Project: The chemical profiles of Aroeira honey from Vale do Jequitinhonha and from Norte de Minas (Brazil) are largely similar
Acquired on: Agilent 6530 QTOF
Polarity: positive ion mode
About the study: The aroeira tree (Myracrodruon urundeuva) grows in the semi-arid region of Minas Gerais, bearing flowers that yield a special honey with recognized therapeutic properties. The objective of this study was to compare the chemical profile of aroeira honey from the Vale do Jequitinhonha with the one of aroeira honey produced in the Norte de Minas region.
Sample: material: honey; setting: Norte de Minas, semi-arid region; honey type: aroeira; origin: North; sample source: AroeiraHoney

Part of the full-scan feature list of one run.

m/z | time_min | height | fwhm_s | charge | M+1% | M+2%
464.175 | 2.63 | 1.2e3 | 3 | - | - | -
399.043 | 2.63 | 1.2e3 | 4 | - | - | -
374.145 | 2.64 | 5.4e3 | 5 | - | - | -
496.200 | 2.64 | 3.2e3 | 5 | - | - | -
110.062 | 2.64 | 2.3e3 | 13 | - | - | -
275.995 | 2.64 | 1.4e3 | 3 | - | - | -
337.026 | 2.64 | 1.3e3 | 5 | - | - | -
437.117 | 2.64 | 1.3e3 | 3 | - | - | -
705.187 | 2.65 | 3.4e3 | 12 | - | - | -
577.107 | 2.65 | 2.9e3 | 13 | - | - | -
405.186 | 2.65 | 2.4e3 | 4 | - | - | -
530.160 | 2.65 | 2.3e3 | 11 | - | - | -
508.161 | 2.65 | 1.7e3 | 19 | - | - | -
710.201 | 2.65 | 1.3e3 | 11 | - | - | -
291.040 | 2.66 | 4.7e3 | 17 | - | - | -
289.056 | 2.66 | 2.2e3 | 5 | - | - | -
453.096 | 2.66 | 1.7e3 | 3 | - | - | -
1190.366 | 2.66 | 1.2e3 | 8 | - | - | -
605.678 | 2.67 | 4.0e3 | 5 | - | - | -
435.635 | 2.67 | 3.3e3 | 12 | - | - | -
613.164 | 2.67 | 2.6e3 | 7 | 2 | 57 | -
615.182 | 2.67 | 2.3e3 | 11 | - | - | -
124.076 | 2.67 | 1.8e3 | 7 | - | - | -
351.062 | 2.67 | 1.7e3 | 13 | - | - | -
108.045 | 2.67 | 1.2e3 | 3 | - | - | -
117.055 | 2.67 | 3.8e3 | 14 | - | - | -
450.158 | 2.67 | 3.1e3 | 6 | - | - | -
345.104 | 2.67 | 3.1e3 | 2 | - | - | -
266.124 | 2.67 | 2.9e3 | 5 | - | - | -
382.140 | 2.67 | 2.8e3 | 5 | - | - | -
355.106 | 2.67 | 2.6e3 | 9 | - | - | -
649.126 | 2.67 | 2.3e3 | 11 | - | - | -
702.280 | 2.67 | 2.0e3 | 4 | - | - | -
363.147 | 2.67 | 1.5e3 | 4 | - | - | -
203.099 | 2.67 | 1.5e3 | 4 | - | - | -
257.054 | 2.67 | 1.4e3 | 3 | - | - | -
426.129 | 2.67 | 1.4e3 | 8 | - | - | -
218.070 | 2.67 | 1.3e3 | 4 | - | - | -
296.126 | 2.68 | 5.2e3 | 6 | - | - | -
142.086 | 2.68 | 4.9e3 | 4 | - | - | -
205.082 | 2.68 | 4.5e3 | 5 | - | - | -
306.119 | 2.68 | 4.4e3 | 6 | - | - | -
112.991 | 2.68 | 4.3e3 | 4 | - | - | -
170.081 | 2.68 | 4.3e3 | 4 | - | - | -
558.237 | 2.68 | 4.1e3 | 5 | - | - | -
358.149 | 2.68 | 4.0e3 | 4 | - | - | -
174.113 | 2.68 | 3.7e3 | 4 | - | - | -
486.187 | 2.68 | 3.6e3 | 3 | - | - | -
276.143 | 2.68 | 3.5e3 | 4 | - | - | -
246.133 | 2.68 | 3.4e3 | 4 | - | - | -
261.029 | 2.68 | 3.2e3 | 8 | - | - | -
316.148 | 2.68 | 3.1e3 | 3 | - | - | -
306.153 | 2.68 | 3.0e3 | 4 | - | - | -
159.064 | 2.68 | 2.6e3 | 5 | - | - | -
472.199 | 2.68 | 2.3e3 | 6 | - | - | -
684.268 | 2.68 | 2.3e3 | 5 | - | - | -
305.135 | 2.68 | 2.2e3 | 5 | - | - | -
538.212 | 2.68 | 2.2e3 | 5 | - | - | -
344.169 | 2.68 | 2.1e3 | 3 | - | - | -
481.117 | 2.68 | 1.8e3 | 6 | - | - | -
469.062 | 2.68 | 1.8e3 | 9 | - | - | -
592.234 | 2.68 | 1.5e3 | 4 | - | - | -
346.150 | 2.68 | 1.5e3 | 15 | - | - | -
114.996 | 2.68 | 1.4e3 | 6 | - | - | -
384.146 | 2.68 | 1.4e3 | 6 | - | - | -
487.071 | 2.68 | 1.2e3 | 5 | - | - | -
376.160 | 2.69 | 5.6e3 | 4 | - | - | -
217.126 | 2.69 | 3.8e3 | 9 | - | - | -
344.134 | 2.69 | 3.4e3 | 5 | - | - | -
288.144 | 2.69 | 3.1e3 | 24 | - | - | -
187.071 | 2.69 | 3.1e3 | 6 | - | - | -
511.149 | 2.69 | 2.9e3 | 29 | - | - | -
286.128 | 2.69 | 2.8e3 | 5 | - | - | -
414.156 | 2.69 | 2.7e3 | 4 | - | - | -
348.165 | 2.69 | 2.6e3 | 7 | - | - | -
525.659 | 2.69 | 2.4e3 | 12 | - | - | -
245.051 | 2.69 | 2.4e3 | 12 | - | - | -
480.205 | 2.69 | 2.3e3 | 4 | - | - | -
453.100 | 2.69 | 2.0e3 | 3 | - | - | -
520.201 | 2.69 | 1.9e3 | 6 | - | - | -
264.142 | 2.69 | 1.8e3 | 4 | - | - | -
469.172 | 2.69 | 1.8e3 | 4 | - | - | -
436.185 | 2.69 | 1.8e3 | 6 | - | - | -
397.106 | 2.69 | 1.7e3 | 4 | - | - | -
290.159 | 2.69 | 1.6e3 | 3 | - | - | -
113.059 | 2.69 | 1.6e3 | 19 | - | - | -
364.160 | 2.69 | 1.5e3 | 6 | - | - | -
437.122 | 2.69 | 1.3e3 | 6 | - | - | -
112.076 | 2.70 | 3.9e3 | 11 | - | - | -
394.171 | 2.70 | 3.9e3 | 6 | - | - | -
182.080 | 2.70 | 3.8e3 | 3 | - | - | -
318.154 | 2.70 | 3.6e3 | 4 | - | - | -
379.033 | 2.70 | 3.3e3 | 21 | - | - | -
200.092 | 2.70 | 3.1e3 | 8 | - | - | -
515.144 | 2.70 | 3.0e3 | 6 | - | - | -
721.148 | 2.70 | 2.7e3 | 10 | - | - | -
436.136 | 2.70 | 2.3e3 | 14 | - | - | -
152.071 | 2.70 | 2.3e3 | 4 | - | - | -
531.155 | 2.70 | 2.1e3 | 6 | - | - | -
545.141 | 2.70 | 1.9e3 | 6 | - | - | -
445.123 | 2.70 | 1.8e3 | 10 | - | - | -
114.055 | 2.70 | 1.6e3 | 4 | - | - | -
595.072 | 2.70 | 1.6e3 | 7 | - | - | -
505.203 | 2.70 | 1.5e3 | 3 | - | - | -
264.578 | 2.70 | 1.4e3 | 6 | - | - | -
303.108 | 2.70 | 1.3e3 | 8 | - | - | -
441.097 | 2.70 | 1.3e3 | 6 | - | - | -
304.104 | 2.70 | 1.2e3 | 4 | - | - | -
158.081 | 2.71 | 5.5e3 | 11 | - | - | -
434.120 | 2.71 | 5.4e3 | 7 | 2 | 36 | -
116.047 | 2.71 | 5.1e3 | 3 | - | - | -
516.162 | 2.71 | 4.2e3 | 12 | - | - | -
169.046 | 2.71 | 3.8e3 | 5 | - | - | -
196.097 | 2.71 | 3.7e3 | 10 | - | - | -
502.153 | 2.71 | 3.6e3 | 3 | 1 | 42 | -
263.124 | 2.71 | 3.6e3 | 6 | - | - | -
293.171 | 2.71 | 3.3e3 | 8 | - | - | -
450.134 | 2.71 | 3.1e3 | 4 | - | - | -
579.101 | 2.71 | 2.9e3 | 6 | - | - | -
218.139 | 2.71 | 2.5e3 | 11 | - | - | -
345.101 | 2.71 | 2.3e3 | 6 | - | - | -
456.176 | 2.71 | 2.2e3 | 4 | - | - | -
275.160 | 2.71 | 2.1e3 | 5 | - | - | -
255.073 | 2.71 | 2.1e3 | 6 | - | - | -
425.113 | 2.71 | 2.1e3 | 10 | - | - | -
540.163 | 2.71 | 1.6e3 | 6 | - | - | -
641.098 | 2.71 | 1.6e3 | 9 | - | - | -
441.092 | 2.71 | 1.5e3 | 9 | - | - | -
398.047 | 2.71 | 1.4e3 | 11 | - | - | -
352.075 | 2.71 | 1.2e3 | 7 | - | - | -
280.059 | 2.72 | 2.8e3 | 6 | - | - | -
277.050 | 2.72 | 2.6e3 | 18 | - | - | -
244.113 | 2.72 | 2.4e3 | 4 | - | - | -
398.156 | 2.72 | 2.1e3 | 10 | - | - | -
289.052 | 2.72 | 2.1e3 | 14 | - | - | -
271.044 | 2.72 | 2.1e3 | 6 | - | - | -
305.082 | 2.72 | 1.8e3 | 7 | - | - | -
137.019 | 2.72 | 1.6e3 | 5 | - | - | -
741.159 | 2.72 | 1.5e3 | 8 | - | - | -
369.027 | 2.72 | 1.2e3 | 5 | - | - | -
307.011 | 2.72 | 4.3e3 | 19 | - | - | -
264.075 | 2.72 | 3.5e3 | 9 | - | - | -
331.061 | 2.72 | 3.4e3 | 24 | - | - | -
740.162 | 2.72 | 1.9e3 | 14 | - | - | -
369.606 | 2.72 | 1.9e3 | 11 | - | - | -
273.028 | 2.72 | 1.8e3 | 7 | - | - | -
211.018 | 2.72 | 1.7e3 | 17 | - | - | -
101.023 | 2.72 | 1.5e3 | 10 | - | - | -
282.072 | 2.72 | 1.3e3 | 11 | - | - | -
349.106 | 2.73 | 5.5e3 | 4 | - | - | -
216.979 | 2.73 | 5.4e3 | 22 | - | - | -
759.164 | 2.73 | 4.7e3 | 8 | - | - | -
385.092 | 2.73 | 4.6e3 | 16 | - | - | -
130.086 | 2.73 | 4.4e3 | 8 | - | - | -
215.110 | 2.73 | 3.5e3 | 10 | - | - | -
761.157 | 2.73 | 2.3e3 | 9 | - | - | -
343.154 | 2.73 | 2.2e3 | 8 | - | - | -
183.050 | 2.73 | 2.1e3 | 7 | - | - | -
140.962 | 2.73 | 1.8e3 | 16 | - | - | -
159.024 | 2.73 | 1.8e3 | 10 | - | - | -
275.996 | 2.73 | 1.5e3 | 4 | - | - | -
283.041 | 2.73 | 1.5e3 | 10 | - | - | -
547.145 | 2.74 | 4.9e3 | 17 | - | - | -
259.040 | 2.74 | 4.5e3 | 20 | - | - | -
198.969 | 2.74 | 3.9e3 | 19 | - | - | -
289.000 | 2.74 | 3.4e3 | 18 | - | - | -
234.990 | 2.74 | 3.3e3 | 19 | - | - | -
187.018 | 2.74 | 2.9e3 | 25 | - | - | -
222.099 | 2.74 | 2.2e3 | 4 | - | - | -
205.031 | 2.74 | 2.1e3 | 15 | - | - | -
495.018 | 2.74 | 2.1e3 | 8 | - | - | -
229.029 | 2.74 | 2.0e3 | 14 | - | - | -
243.018 | 2.74 | 1.9e3 | 12 | - | - | -
301.053 | 2.74 | 1.7e3 | 9 | - | - | -
821.160 | 2.74 | 1.5e3 | 8 | - | - | -
241.943 | 2.74 | 1.3e3 | 7 | - | - | -
126.971 | 2.74 | 1.2e3 | 4 | - | - | -
143.019 | 2.75 | 4.1e3 | 21 | - | - | -
247.041 | 2.75 | 3.6e3 | 18 | - | - | -
219.018 | 2.75 | 2.8e3 | 22 | - | - | -
199.021 | 2.75 | 2.0e3 | 7 | - | - | -
241.029 | 2.75 | 1.8e3 | 32 | - | - | -
723.185 | 2.75 | 1.5e3 | 9 | - | - | -
282.075 | 2.75 | 1.5e3 | 4 | - | - | -
268.080 | 2.75 | 1.4e3 | 9 | - | - | -
106.066 | 2.76 | 4.3e3 | 3 | - | - | -
122.096 | 2.76 | 2.9e3 | 2 | - | - | -
760.165 | 2.76 | 1.7e3 | 6 | - | - | -
204.087 | 2.76 | 1.5e3 | 9 | - | - | -
349.072 | 2.77 | 5.4e3 | 13 | 1 | 24 | -
433.020 | 2.77 | 3.4e3 | 20 | - | - | -
258.133 | 2.77 | 3.1e3 | 3 | - | - | -
152.985 | 2.77 | 3.1e3 | 23 | - | - | -
146.022 | 2.77 | 2.7e3 | 15 | - | - | -
121.029 | 2.77 | 2.5e3 | 5 | - | - | -
167.023 | 2.77 | 2.5e3 | 12 | - | - | -
368.107 | 2.77 | 2.4e3 | 13 | - | - | -
182.536 | 2.77 | 2.0e3 | 16 | - | - | -
161.030 | 2.77 | 1.9e3 | 3 | - | - | -
272.111 | 2.77 | 1.9e3 | 10 | - | - | -
